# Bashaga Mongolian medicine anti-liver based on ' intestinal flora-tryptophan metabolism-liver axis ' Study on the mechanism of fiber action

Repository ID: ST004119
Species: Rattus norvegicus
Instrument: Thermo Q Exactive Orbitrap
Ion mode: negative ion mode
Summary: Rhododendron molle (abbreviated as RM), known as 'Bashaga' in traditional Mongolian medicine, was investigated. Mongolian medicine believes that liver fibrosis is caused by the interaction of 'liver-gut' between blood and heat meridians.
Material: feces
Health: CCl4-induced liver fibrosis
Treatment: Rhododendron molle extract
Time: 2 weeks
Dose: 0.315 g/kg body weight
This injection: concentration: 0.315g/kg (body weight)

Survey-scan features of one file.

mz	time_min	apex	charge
209.0448	3.62	3.4e6	1
243.1597	3.62	1.4e6	-
307.0855	3.62	1.3e6	-
263.0957	3.62	1.3e6	-
137.0232	3.62	6.6e5	-
173.0809	3.66	8.0e6	1
445.1136	3.66	3.8e6	1
371.1277	3.66	3.0e6	-
285.1705	3.66	2.6e6	1
369.1122	3.66	2.0e6	1
649.2874	3.66	1.7e6	1
289.1654	3.66	1.6e6	1
405.1195	3.66	1.6e6	1
447.1299	3.66	1.4e6	1
253.0712	3.66	1.4e6	-
401.0903	3.66	1.1e6	-
301.0713	3.66	9.9e5	-
385.0930	3.66	9.0e5	-
304.1222	3.66	7.8e5	-
289.0750	3.66	7.2e5	-
309.1011	3.66	5.9e5	-
301.1653	3.70	3.0e7	1
387.1082	3.70	1.6e7	1
593.3337	3.70	1.1e7	1
403.1030	3.70	1.0e7	1
383.1279	3.70	5.1e6	1
375.1082	3.70	3.1e6	1
275.1862	3.70	1.8e6	-
423.1691	3.70	1.1e6	1
379.2123	3.70	1.0e6	1
345.0997	3.70	1.0e6	-
271.1549	3.70	9.8e5	-
381.1914	3.70	8.0e5	-
471.2419	3.70	7.6e5	-
353.1272	3.70	7.4e5	-
591.3185	3.70	7.3e5	-
285.1341	3.70	7.3e5	-
431.1738	3.70	7.2e5	-
579.1500	3.70	6.5e5	-
417.1190	3.70	6.4e5	-
299.1497	3.70	6.4e5	-
433.1896	3.70	6.3e5	-
162.0549	3.73	3.1e6	-
395.1707	3.73	2.7e6	-
131.0701	3.73	1.4e6	-
225.1126	3.73	1.0e6	-
419.2107	3.73	7.1e5	-
383.0771	3.73	6.9e5	-
385.1436	3.77	1.4e7	1
315.1236	3.77	1.0e7	1
361.1292	3.77	3.9e6	-
347.2436	3.77	2.2e6	1
359.2073	3.77	1.2e6	1
283.1185	3.77	1.2e6	1
211.0604	3.77	7.2e5	-
391.1402	3.77	6.5e5	-
247.1547	3.77	6.4e5	-
412.1038	3.77	6.1e5	-
283.1548	3.77	5.9e5	-
285.1130	3.80	6.1e6	1
329.1028	3.80	5.3e6	1
343.2123	3.80	3.4e6	1
251.0592	3.80	2.3e6	-
245.1390	3.80	1.4e6	1
337.0385	3.80	1.1e6	-
197.0811	3.80	1.1e6	-
321.1816	3.80	8.6e5	-
415.1792	3.80	8.4e5	1
403.2335	3.80	7.4e5	1
269.1393	3.80	6.5e5	-
317.1061	3.80	6.0e5	-
129.0544	3.84	2.4e7	1
357.0978	3.84	4.1e6	1
273.1706	3.84	2.9e6	1
347.1137	3.84	2.4e6	1
265.0750	3.84	2.2e6	1
121.0282	3.84	1.5e6	-
171.0653	3.84	1.4e6	-
491.2857	3.84	8.2e5	-
249.0800	3.84	6.8e5	-
571.2184	3.84	6.7e5	1
313.1079	3.84	6.7e5	-
421.1520	3.84	6.3e5	-
497.3119	3.84	6.0e5	-
389.1240	3.87	7.0e7	1
187.0967	3.87	1.1e7	1
345.1341	3.87	2.8e6	1
359.1137	3.87	1.1e6	1
411.1056	3.87	1.1e6	-
223.0966	3.87	9.9e5	-
271.1913	3.87	9.2e5	-
319.1218	3.87	8.2e5	-
527.3222	3.87	7.2e5	-
319.0676	3.87	6.9e5	-
365.2329	3.87	6.4e5	-
345.2279	3.91	3.3e6	1
601.2288	3.91	1.8e6	1
317.1966	3.91	1.7e6	1
163.0390	3.91	1.6e6	-
195.0654	3.91	1.6e6	-
389.1636	3.91	1.5e6	1
419.1346	3.91	1.4e6	1
297.0765	3.91	1.3e6	-
293.1065	3.91	1.3e6	-
319.1661	3.91	1.1e6	-
125.0959	3.91	8.6e5	-
449.1452	3.91	8.5e5	-
492.2959	3.91	7.5e5	-
431.0438	3.91	6.6e5	-
291.0908	3.91	6.5e5	-
237.0762	3.91	6.1e5	-
489.2521	3.91	6.1e5	-
405.1556	3.94	2.8e6	1
275.1863	3.94	1.2e6	-
303.2175	3.94	1.1e6	-
389.2543	3.94	1.0e6	1
512.2681	3.94	9.8e5	1
387.1488	3.94	8.7e5	-
225.0763	3.94	7.3e5	-
481.3169	3.98	1.2e6	1
419.0807	3.98	8.1e5	-
339.1809	3.98	7.9e5	1
599.2132	3.98	6.4e5	1
581.1660	3.98	6.0e5	1
235.0641	3.98	6.0e5	-
391.2702	3.98	5.9e5	-
375.1447	4.01	1.1e7	1
361.1656	4.01	4.7e6	1
583.1816	4.01	4.5e6	1
199.0968	4.01	1.6e6	-
513.3430	4.01	1.1e6	1
424.2784	4.01	1.1e6	-
393.2758	4.01	8.8e5	-
355.1219	4.05	4.3e6	1
393.1951	4.05	2.3e6	1
377.1240	4.05	1.4e6	-
485.2212	4.05	1.4e6	1
387.2388	4.05	1.2e6	1
555.2239	4.05	9.2e5	1
633.2930	4.05	7.1e5	1
237.1126	4.05	7.1e5	-
227.0919	4.05	6.6e5	-
689.2853	4.05	6.3e5	1
421.2594	4.08	1.6e6	1
435.1657	4.12	2.4e6	1
331.1187	4.12	1.7e6	-
363.1450	4.12	1.3e6	-
673.2906	4.12	1.3e6	1
479.3012	4.12	8.9e5	1
359.2702	4.12	8.0e5	-
367.2121	4.12	6.5e5	1
201.1124	4.16	1.4e7	1
517.3167	4.16	4.6e6	1
363.2176	4.16	3.9e6	1
365.2330	4.16	3.3e6	1
585.2340	4.16	1.6e6	1
365.1967	4.16	1.5e6	1
391.1779	4.16	1.4e6	1
607.3133	4.16	1.2e6	1
467.2645	4.16	8.7e5	1
144.0443	4.16	6.2e5	-
281.1392	4.16	6.0e5	-
405.1554	4.19	3.3e6	1
503.3376	4.19	2.2e6	1
567.2628	4.19	2.0e6	1
239.0921	4.19	9.3e5	-
423.2750	4.26	8.6e6	1
469.2804	4.26	3.8e6	1
403.2698	4.26	1.1e6	-
498.2894	4.26	9.8e5	1
613.2285	4.26	9.6e5	1
403.2487	4.26	8.4e5	1
611.3443	4.26	6.9e5	1
486.2708	4.26	6.7e5	1
373.2593	4.26	5.9e5	1
496.2734	4.26	5.9e5	1
345.2280	4.30	1.1e7	1
511.3274	4.30	1.1e6	1
349.2019	4.30	7.1e5	1
464.2187	4.34	1.6e6	1
285.1131	4.34	1.4e6	1
583.2183	4.34	8.6e5	1
514.2840	4.34	7.4e5	-
137.0232	4.34	6.5e5	-
409.1899	4.37	3.8e6	1
305.1869	4.37	2.4e6	-
815.5665	4.41	2.4e6	1
569.2390	4.41	9.2e5	1
279.1599	4.41	6.1e5	-
407.2799	4.45	4.4e7	1
331.2488	4.45	3.2e6	1
475.2677	4.45	1.3e6	1
443.2567	4.45	9.8e5	-
244.0433	4.45	8.9e5	1
501.3220	4.48	1.8e6	1
215.1282	4.48	1.4e6	-
553.2838	4.48	1.1e6	1
497.3483	4.48	7.5e5	1
403.1397	4.48	7.2e5	1
367.2486	4.48	6.5e5	-
407.1743	4.52	3.0e6	1
365.2330	4.55	2.4e6	1
329.2331	4.55	1.5e6	1
357.0615	4.55	6.2e5	-
315.1236	4.59	2.5e6	-
401.0874	4.59	2.4e6	1
301.2017	4.59	2.0e6	1
517.3166	4.59	1.5e6	1
581.2782	4.59	1.1e6	1
462.2032	4.59	8.6e5	1
569.3145	4.59	7.1e5	1
227.1283	4.59	7.0e5	-
453.2855	4.63	7.4e6	1
393.1951	4.63	5.7e6	1
487.3062	4.63	3.8e6	1
421.1866	4.63	1.9e6	1
375.1811	4.63	1.6e6	1
451.2699	4.63	1.3e6	1
357.1341	4.63	7.6e5	1
465.3217	4.66	3.6e6	1
363.2175	4.66	3.6e6	1
405.2643	4.66	3.0e6	1
297.1129	4.66	2.1e6	1
360.1087	4.66	1.4e6	-
323.1860	4.66	8.8e5	1
503.3012	4.70	6.1e5	1
473.3268	4.73	1.1e6	1
565.2470	4.73	6.5e5	1
291.1236	4.77	2.0e6	-
287.2226	4.77	1.2e6	-
567.2987	4.77	7.5e5	1
229.1439	4.81	1.6e7	1
503.3375	4.81	3.1e6	1
225.1490	4.81	2.3e6	1
251.1260	4.81	6.5e5	-
763.2960	4.81	6.2e5	1
671.2748	4.84	4.0e6	1
331.2487	4.84	3.6e6	1
526.3204	4.84	1.3e6	1
473.2905	4.84	5.9e5	1
257.0816	4.88	1.1e6	-
515.3010	4.88	7.3e5	1
453.2856	4.91	5.2e6	1
485.2905	4.91	1.4e6	1
409.1720	4.91	8.7e5	1
375.1843	4.95	2.1e6	1
517.3168	4.95	9.8e5	1
407.2800	4.99	5.5e6	1
327.2174	4.99	6.3e5	1
521.3479	5.02	1.1e6	1
489.3219	5.06	2.5e6	1
385.2382	5.13	6.8e5	1
421.2594	5.17	6.1e6	1
272.0563	5.17	1.8e6	1
122.8928	5.17	1.5e6	-
267.1600	5.17	7.5e5	-
526.3204	5.21	1.3e6	1
471.3113	5.21	8.4e5	1
484.3026	5.24	3.6e6	1
214.8793	5.24	3.1e6	-
241.8985	5.24	2.5e6	-
197.8071	5.24	2.0e6	-
141.8669	5.24	1.9e6	1
195.8100	5.24	1.7e6	-
168.8860	5.24	1.5e6	-
387.2540	5.24	1.4e6	1
216.8762	5.24	9.5e5	-
199.8041	5.24	9.2e5	-
433.2592	5.24	9.0e5	1
243.8988	5.24	8.6e5	-
467.3127	5.24	7.7e5	1
377.2002	5.24	6.9e5	1
473.3269	5.28	5.8e6	1
221.0813	5.28	2.2e6	1
195.9051	5.28	1.5e6	-
475.3062	5.28	7.8e5	1
302.0668	5.31	2.4e6	1
593.3339	5.31	1.6e6	1
777.3116	5.31	9.5e5	1
487.3425	5.35	7.3e6	1
501.3219	5.35	4.7e6	1
515.3010	5.35	1.7e6	1
207.1019	5.35	6.4e5	-
359.2437	5.39	6.6e5	-
293.1757	5.42	6.1e5	-
457.2958	5.42	5.9e5	1
193.0861	5.46	1.4e6	-
451.2698	5.50	1.2e6	1
553.2441	5.50	1.2e6	1
146.9647	5.53	3.0e6	-
596.3224	5.61	2.6e6	1
377.2000	5.61	1.3e6	1
485.2905	5.61	1.0e6	1
447.3114	5.61	9.1e5	1
465.3218	5.61	8.7e5	1
545.2783	5.61	6.7e5	1
459.3104	5.61	6.1e5	1
437.2903	5.64	1.7e8	1
391.2850	5.64	1.4e8	1
783.5765	5.64	7.5e7	1
459.2725	5.64	6.9e6	1
883.5012	5.64	3.7e6	1
539.3041	5.64	3.1e6	1
329.2330	5.64	2.5e6	1
805.5586	5.64	2.0e6	1
487.3062	5.64	1.8e6	-
449.3269	5.64	1.5e6	1
926.4824	5.64	1.5e6	1
463.3062	5.64	9.2e5	-
477.3217	5.64	9.0e5	1
421.1899	5.64	8.5e5	-
409.2958	5.64	7.9e5	-
461.2909	5.64	7.7e5	1
126.9037	5.64	7.1e5	-
165.0181	5.64	6.6e5	-
445.2955	5.64	6.0e5	-
491.3377	5.64	6.0e5	-
537.2151	5.68	4.6e6	1
499.3059	5.68	1.3e6	1
391.3118	5.68	8.1e5	-
799.5708	5.68	7.6e5	1
721.4287	5.68	7.1e5	1
519.3321	5.68	6.9e5	1
549.1034	5.68	6.2e5	1
359.1895	5.71	1.6e7	1
257.1755	5.71	2.0e6	1
315.2538	5.71	1.6e6	1
491.3011	5.71	1.5e6	1
381.1720	5.71	1.0e6	-
497.3482	5.71	9.2e5	1
554.2046	5.71	6.1e5	-
593.3338	5.75	2.2e6	1
486.3177	5.75	1.3e6	1
471.3110	5.78	7.0e6	1
593.1295	5.78	7.2e5	1
595.3493	5.82	4.9e7	1
537.2885	5.82	6.0e6	1
658.3448	5.82	5.8e6	1
617.3311	5.82	2.3e6	1
160.8408	5.82	1.2e6	-
781.5605	5.82	9.6e5	1
631.3260	5.82	8.5e5	1
680.3270	5.82	8.5e5	1
146.9647	5.85	2.9e6	-
187.8600	5.85	2.6e6	-
141.8668	5.85	2.4e6	-
189.8571	5.85	1.7e6	-
143.8639	5.85	1.5e6	-
162.8379	5.85	1.2e6	-
504.3688	5.85	9.5e5	1
538.3532	5.89	6.2e5	-
497.2936	5.89	6.0e5	1
617.3684	5.92	3.2e6	1
499.3061	5.92	2.3e6	1
309.1704	5.92	8.0e5	1
236.1048	5.96	1.0e6	-
452.2649	5.96	7.0e5	1
435.2746	6.00	3.0e7	1
389.2693	6.00	1.7e7	1
473.3267	6.00	4.2e6	1
293.1756	6.00	4.1e6	1
457.2568	6.00	1.5e6	1
779.5453	6.00	1.3e6	1
535.1993	6.00	1.0e6	1
425.2462	6.00	6.2e5	1
449.3269	6.03	1.7e6	1
387.2538	6.07	1.3e6	1
313.2381	6.10	2.3e6	1
580.3272	6.10	1.7e6	1
485.3267	6.10	1.0e6	1
315.2538	6.10	7.4e5	1
501.3217	6.14	4.6e6	1
482.2865	6.14	9.4e5	1
437.2904	6.18	4.4e6	1
459.2726	6.18	1.8e6	1
309.1705	6.25	3.6e6	1
558.3040	6.25	1.2e6	1
505.3531	6.25	7.3e5	1
256.0612	6.25	7.0e5	-
391.2851	6.28	6.0e7	1
473.3266	6.28	3.0e7	1
424.2466	6.28	5.8e6	1
783.5766	6.28	4.2e6	1
536.3223	6.28	3.0e6	1
645.4937	6.28	1.4e6	1
491.2097	6.28	1.2e6	1
427.2614	6.28	7.9e5	1
541.3141	6.28	7.1e5	1
805.5587	6.28	6.6e5	1
487.3427	6.32	7.6e5	1
377.2695	6.39	9.6e5	1
374.2445	6.43	1.9e6	1
420.2501	6.43	1.7e6	1
580.3272	6.43	1.4e6	1
438.2621	6.50	3.6e6	1
596.3222	6.50	1.6e6	1
321.2067	6.50	1.3e6	1
286.0718	6.50	8.0e5	1
116.9272	6.54	9.1e5	-
311.2226	6.57	2.9e6	1
